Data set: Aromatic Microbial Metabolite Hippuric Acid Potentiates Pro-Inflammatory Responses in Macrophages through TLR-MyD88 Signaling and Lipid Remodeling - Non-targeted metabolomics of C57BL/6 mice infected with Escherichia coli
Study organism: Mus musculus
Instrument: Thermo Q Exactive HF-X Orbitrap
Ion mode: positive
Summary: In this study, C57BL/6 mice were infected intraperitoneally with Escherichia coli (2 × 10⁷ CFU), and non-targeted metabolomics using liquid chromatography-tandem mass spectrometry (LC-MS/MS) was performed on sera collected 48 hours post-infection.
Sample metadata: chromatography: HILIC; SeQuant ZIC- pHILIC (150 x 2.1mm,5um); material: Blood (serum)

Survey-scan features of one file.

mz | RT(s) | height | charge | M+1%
446.0543 | 438 | 1.7e5 | - | -
88.0395 | 438 | 1.2e5 | - | -
76.0881 | 438 | 1.0e5 | - | -
75.0758 | 440 | 1.7e6 | - | -
607.0605 | 440 | 1.2e5 | - | -
316.0692 | 440 | 1.2e5 | - | -
131.0859 | 440 | 1.1e5 | - | -
713.0679 | 442 | 2.8e6 | 1 | 9
717.0620 | 442 | 1.2e6 | - | -
338.0505 | 442 | 5.0e5 | - | -
134.1179 | 442 | 2.9e5 | - | -
166.1078 | 442 | 2.0e5 | - | -
181.0380 | 442 | 1.9e5 | - | -
137.1328 | 442 | 1.2e5 | - | -
391.0539 | 442 | 1.1e5 | - | -
130.1593 | 443 | 4.1e6 | - | -
224.1286 | 443 | 3.9e6 | - | -
122.0820 | 443 | 1.3e6 | - | -
282.1467 | 443 | 6.5e5 | - | -
179.0409 | 443 | 5.0e5 | - | -
122.0729 | 443 | 3.8e5 | - | -
712.0677 | 443 | 2.8e5 | - | -
336.0535 | 443 | 2.7e5 | - | -
287.0444 | 443 | 2.5e5 | - | -
448.0514 | 443 | 1.3e5 | - | -
106.0654 | 443 | 1.3e5 | - | -
141.1137 | 444 | 4.6e6 | - | -
119.0899 | 444 | 4.2e5 | - | -
393.0508 | 444 | 1.7e5 | - | -
88.0638 | 444 | 1.3e5 | - | -
251.2009 | 444 | 1.2e5 | - | -
129.0549 | 444 | 1.1e5 | - | -
152.1284 | 445 | 4.5e6 | - | -
715.0649 | 445 | 2.4e6 | 1 | 8
709.0738 | 445 | 1.2e6 | 1 | 13
121.0876 | 445 | 9.7e5 | - | -
177.0439 | 445 | 4.8e5 | - | -
340.0477 | 445 | 4.4e5 | - | -
283.0503 | 445 | 2.6e5 | - | -
554.0576 | 445 | 1.6e5 | - | -
